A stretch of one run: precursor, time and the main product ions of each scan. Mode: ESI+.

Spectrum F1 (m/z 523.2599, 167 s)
84.9589 6
219.0433 14
237.0537 14
267.0462 100
285.0569 73
291.1439 4
303.0682 30
313.1257 15

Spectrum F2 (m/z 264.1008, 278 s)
91.0548 8
142.0411 8
182.0492 14
217.0764 13
219.0908 7
262.0985 44
264.1023 100

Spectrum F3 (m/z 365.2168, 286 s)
131.0818 7
139.0871 5
199.1439 100
365.2184 29

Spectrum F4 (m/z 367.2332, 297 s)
140.0939 5
157.0965 9
199.1436 100
322.0855 16
367.2343 49

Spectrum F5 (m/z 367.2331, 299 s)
131.0821 5
199.1437 100
322.0865 10
367.2333 49

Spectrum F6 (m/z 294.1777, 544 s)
106.0257 100
110.0566 10
134.0575 6
148.0733 3
177.1116 67
209.1017 57
221.1252 63
264.1798 37
294.1784 33

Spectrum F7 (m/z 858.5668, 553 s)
312.1584 44
313.1618 7
330.1691 27
331.1727 4
348.1798 7
384.2040 9
397.2113 14
399.2267 7
411.2282 6
439.2591 4
468.2972 6
512.3109 46
555.3656 26
585.3626 100

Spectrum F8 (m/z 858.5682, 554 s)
283.1687 4
312.1583 42
313.1618 6
330.1689 27
331.1718 4
348.1794 7
384.2036 9
397.2113 14
399.2254 6
411.2270 5
468.2967 6
512.3103 43
555.3651 26
585.3626 100

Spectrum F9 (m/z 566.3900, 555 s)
95.0335 4
157.1454 4
179.1272 24
211.1169 10
223.1408 20
244.2136 11
266.1956 10
296.1934 100
297.1967 9

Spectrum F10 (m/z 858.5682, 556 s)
283.1686 4
312.1584 43
313.1621 6
330.1690 31
348.1797 8
384.2033 9
397.2107 15
399.2259 6
411.2263 5
468.2968 6
512.3109 44
555.3658 25
585.3629 100

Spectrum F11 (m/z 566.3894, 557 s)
95.0336 4
157.1455 6
179.1272 24
211.1172 11
223.1409 22
244.2137 17
266.1956 10
296.1935 100
297.1965 9
312.1586 4

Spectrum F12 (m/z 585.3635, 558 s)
123.1167 4
198.0668 6
216.1210 14
239.1053 8
282.1604 35
300.1712 21
310.2093 23
312.1594 88
313.1620 16
330.1695 73
348.1802 25
512.3135 10
555.3651 100

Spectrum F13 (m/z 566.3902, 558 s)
95.0337 4
157.1453 7
179.1271 25
211.1170 11
223.1408 22
244.2135 20
266.1955 10
296.1935 100
297.1966 8
312.1585 4

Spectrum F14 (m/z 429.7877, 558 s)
73.0519 6
86.0596 16
114.0904 9
128.1067 5
157.1458 43
211.0752 6
227.2111 18
230.0574 5
244.2136 100
282.1610 9
300.1714 7
312.1586 26
330.1692 24
348.1808 8

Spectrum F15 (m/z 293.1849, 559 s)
95.0337 25
122.0570 16
136.0724 3
150.0882 6
179.1275 100
182.0846 10
200.0958 9
211.1173 55
223.1412 95
240.1791 15
249.1847 14
250.1479 8
266.1957 41

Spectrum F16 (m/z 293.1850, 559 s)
108.0413 31
122.0570 20
136.0731 4
150.0887 8
179.1273 100
182.0844 8
200.0957 6
211.1173 53
223.1408 96
240.1793 13
249.1842 16
250.1466 7
266.1957 39

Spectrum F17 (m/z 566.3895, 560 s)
95.0336 4
157.1456 7
179.1273 24
211.1170 10
223.1407 21
244.2138 20
266.1956 10
296.1935 100
312.1584 4

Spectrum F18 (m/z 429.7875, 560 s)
73.0519 7
86.0598 17
100.0753 9
157.1458 47
189.1342 5
211.0739 6
227.2117 21
244.2140 100
282.1604 12
300.1706 8
312.1584 31
314.1512 7
330.1694 22
348.1814 10

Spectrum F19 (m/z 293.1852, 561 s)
95.0336 34
122.0570 20
136.0722 5
179.1272 99
200.0950 7
211.1170 58
223.1412 100
240.1790 12
249.1844 16
250.1473 9
266.1958 43

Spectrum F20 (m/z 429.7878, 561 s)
73.0517 7
86.0598 18
100.0751 8
114.0909 6
157.1459 41
189.1360 6
211.0757 8
227.2110 20
244.2139 100
282.1606 14
300.1726 8
312.1591 30
330.1706 23
348.1816 12

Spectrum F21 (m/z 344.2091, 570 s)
207.6058 36
216.6117 100
313.2024 57
330.1482 5

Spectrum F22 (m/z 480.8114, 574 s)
86.0594 6
313.2028 100
344.2078 46
414.2057 32
432.2170 23

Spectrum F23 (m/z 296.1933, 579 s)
95.0339 25
122.0575 15
150.0876 8
179.1273 100
211.1171 45
223.1409 81
266.1954 44
296.1936 45

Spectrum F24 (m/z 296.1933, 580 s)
95.0335 25
122.0572 18
150.0888 7
179.1273 100
194.1145 5
211.1176 51
223.1411 88
266.1957 43
296.1938 49

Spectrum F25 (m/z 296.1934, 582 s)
95.0336 25
122.0573 15
136.0725 3
150.0883 8
179.1272 100
194.1141 4
211.1169 50
223.1410 87
266.1955 40
296.1935 47

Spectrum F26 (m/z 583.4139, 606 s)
95.0336 19
122.0573 7
179.1276 43
211.1178 22
223.1411 58
266.1961 10
296.1941 87
310.2095 100

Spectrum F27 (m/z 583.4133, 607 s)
95.0337 20
122.0571 9
179.1277 42
194.1148 4
211.1171 19
223.1407 64
266.1962 9
296.1936 91
310.2093 100

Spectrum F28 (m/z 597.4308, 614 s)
95.0338 11
122.0569 4
193.1433 14
223.1413 19
237.1571 18
280.2116 9
310.2095 100

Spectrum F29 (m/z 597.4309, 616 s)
95.0335 9
122.0571 4
179.1275 11
193.1428 12
223.1418 17
237.1571 19
310.2095 100

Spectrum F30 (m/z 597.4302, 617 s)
95.0338 12
122.0576 5
179.1271 12
223.1412 15
237.1568 15
280.2119 8
310.2096 100

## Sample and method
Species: Burkholderia cenocepacia
MS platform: impact II
This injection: medium: LB; time: 24 h; extract: ethyl acetate; strain: K562
Title: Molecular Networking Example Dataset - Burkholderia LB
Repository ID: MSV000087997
